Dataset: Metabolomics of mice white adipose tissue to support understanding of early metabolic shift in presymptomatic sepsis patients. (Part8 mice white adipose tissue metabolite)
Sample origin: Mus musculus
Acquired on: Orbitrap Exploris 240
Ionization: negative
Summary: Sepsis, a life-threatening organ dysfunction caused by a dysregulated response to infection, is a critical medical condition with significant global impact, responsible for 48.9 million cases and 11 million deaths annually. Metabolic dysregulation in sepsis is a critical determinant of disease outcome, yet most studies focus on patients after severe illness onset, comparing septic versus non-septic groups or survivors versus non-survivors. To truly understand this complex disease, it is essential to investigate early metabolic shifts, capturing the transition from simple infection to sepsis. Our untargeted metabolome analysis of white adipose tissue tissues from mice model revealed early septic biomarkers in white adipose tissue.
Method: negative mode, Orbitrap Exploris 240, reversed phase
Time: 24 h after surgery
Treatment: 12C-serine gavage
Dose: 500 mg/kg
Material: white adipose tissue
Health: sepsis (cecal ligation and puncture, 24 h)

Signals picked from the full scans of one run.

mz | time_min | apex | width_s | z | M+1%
200.859 | 11.10 | 8.2e4 | 5 | - | -
241.914 | 11.10 | 5.2e4 | 17 | - | -
158.939 | 11.10 | 4.8e4 | 11 | - | -
201.867 | 11.10 | 4.5e4 | 6 | - | -
127.942 | 11.10 | 4.1e4 | 31 | - | -
147.935 | 11.10 | 3.4e4 | 7 | - | -
285.853 | 11.10 | 3.2e4 | 34 | - | -
202.929 | 11.10 | 3.0e4 | 11 | - | -
330.827 | 11.10 | 2.7e4 | 7 | - | -
297.925 | 11.11 | 5.0e4 | 141 | - | -
83.931 | 11.11 | 4.4e4 | 22 | - | -
398.887 | 11.11 | 4.0e4 | 13 | - | -
191.946 | 11.11 | 3.3e4 | 16 | - | -
284.878 | 11.11 | 3.0e4 | 18 | - | -
216.870 | 11.12 | 4.3e4 | 39 | - | -
325.907 | 11.12 | 4.3e4 | 49 | - | -
170.833 | 11.12 | 3.7e4 | 9 | - | -
522.776 | 11.12 | 3.3e4 | 10 | - | -
750.724 | 11.12 | 3.2e4 | 6 | - | -
507.834 | 11.12 | 2.8e4 | 7 | - | -
181.908 | 11.12 | 2.8e4 | 6 | - | -
102.933 | 11.13 | 6.7e4 | 5 | - | -
124.891 | 11.13 | 4.1e4 | 76 | - | -
616.768 | 11.13 | 4.0e4 | 10 | - | -
290.890 | 11.15 | 3.5e4 | 6 | - | -
594.838 | 11.15 | 3.3e4 | 39 | - | -
340.203 | 11.15 | 3.3e4 | 36 | - | -
464.803 | 11.16 | 4.8e4 | 56 | - | -
348.839 | 11.16 | 3.5e4 | 41 | - | -
464.164 | 11.16 | 3.4e4 | 29 | - | -
159.008 | 11.16 | 2.9e4 | 10 | - | -
167.924 | 11.16 | 2.6e4 | 6 | - | -
669.749 | 11.17 | 3.8e4 | 11 | - | -
203.074 | 11.17 | 3.7e4 | 11 | - | -
158.893 | 11.17 | 3.5e4 | 11 | - | -
536.211 | 11.17 | 3.5e4 | 7 | - | -
764.694 | 11.17 | 3.3e4 | 9 | - | -
154.974 | 11.17 | 3.1e4 | 7 | - | -
136.906 | 11.17 | 3.0e4 | 43 | - | -
451.808 | 11.17 | 2.7e4 | 6 | - | -
186.934 | 11.18 | 3.8e4 | 63 | - | -
357.922 | 11.18 | 3.7e4 | 87 | - | -
218.952 | 11.18 | 3.7e4 | 39 | - | -
330.899 | 11.18 | 3.0e4 | 34 | - | -
221.843 | 11.19 | 3.7e4 | 8 | - | -
538.801 | 11.19 | 3.5e4 | 22 | - | -
256.921 | 11.19 | 3.4e4 | 16 | - | -
744.784 | 11.19 | 3.3e4 | 7 | - | -
344.864 | 11.19 | 3.0e4 | 9 | - | -
630.765 | 11.19 | 2.7e4 | 10 | - | -
450.842 | 11.20 | 3.8e4 | 19 | - | -
130.984 | 11.20 | 2.8e4 | 11 | - | -
617.767 | 11.21 | 3.8e4 | 15 | - | -
608.735 | 11.21 | 2.9e4 | 6 | - | -
305.910 | 11.21 | 2.7e4 | 7 | - | -
199.894 | 11.21 | 2.7e4 | 9 | - | -
722.792 | 11.21 | 2.6e4 | 5 | - | -
233.890 | 11.22 | 4.1e4 | 16 | - | -
187.098 | 11.22 | 3.4e4 | 21 | - | -
173.876 | 11.22 | 2.9e4 | 10 | - | -
292.883 | 11.22 | 2.8e4 | 9 | - | -
557.813 | 11.23 | 3.5e4 | 6 | - | -
517.779 | 11.23 | 3.5e4 | 9 | - | -
146.884 | 11.23 | 3.4e4 | 17 | - | -
102.934 | 11.24 | 8.0e4 | 6 | - | -
89.941 | 11.24 | 3.1e4 | 19 | - | -
102.957 | 11.24 | 3.1e4 | 11 | - | -
227.887 | 11.24 | 3.0e4 | 11 | - | -
328.891 | 11.24 | 2.9e4 | 12 | - | -
240.855 | 11.24 | 2.9e4 | 5 | - | -
483.791 | 11.24 | 2.6e4 | 5 | - | -
507.876 | 11.25 | 3.8e4 | 45 | - | -
426.829 | 11.25 | 3.1e4 | 5 | - | -
557.871 | 11.25 | 3.1e4 | 9 | - | -
141.936 | 11.27 | 3.4e4 | 24 | - | -
276.896 | 11.27 | 2.8e4 | 15 | - | -
209.929 | 11.27 | 2.7e4 | 15 | - | -
271.874 | 11.28 | 4.1e4 | 24 | - | -
248.922 | 11.28 | 3.8e4 | 6 | - | -
223.901 | 11.29 | 1.3e5 | 14 | - | -
602.764 | 11.29 | 3.0e4 | 7 | - | -
257.913 | 11.29 | 2.9e4 | 7 | - | -
414.851 | 11.29 | 2.9e4 | 11 | - | -
148.939 | 11.29 | 2.7e4 | 7 | - | -
657.717 | 11.29 | 2.7e4 | 5 | - | -
219.951 | 11.30 | 1.0e5 | 12 | - | -
539.825 | 11.30 | 3.8e4 | 13 | - | -
463.890 | 11.30 | 3.5e4 | 5 | - | -
488.778 | 11.30 | 3.1e4 | 10 | - | -
611.717 | 11.30 | 3.0e4 | 5 | - | -
102.934 | 11.31 | 7.4e4 | 4 | - | -
672.780 | 11.31 | 4.4e4 | 122 | - | -
384.874 | 11.31 | 4.2e4 | 18 | - | -
556.720 | 11.31 | 3.6e4 | 19 | - | -
178.904 | 11.31 | 3.5e4 | 34 | - | -
306.908 | 11.31 | 3.1e4 | 6 | - | -
236.879 | 11.31 | 3.0e4 | 6 | - | -
417.849 | 11.32 | 3.8e4 | 41 | - | -
321.872 | 11.32 | 3.4e4 | 10 | - | -
285.853 | 11.32 | 3.2e4 | 3 | - | -
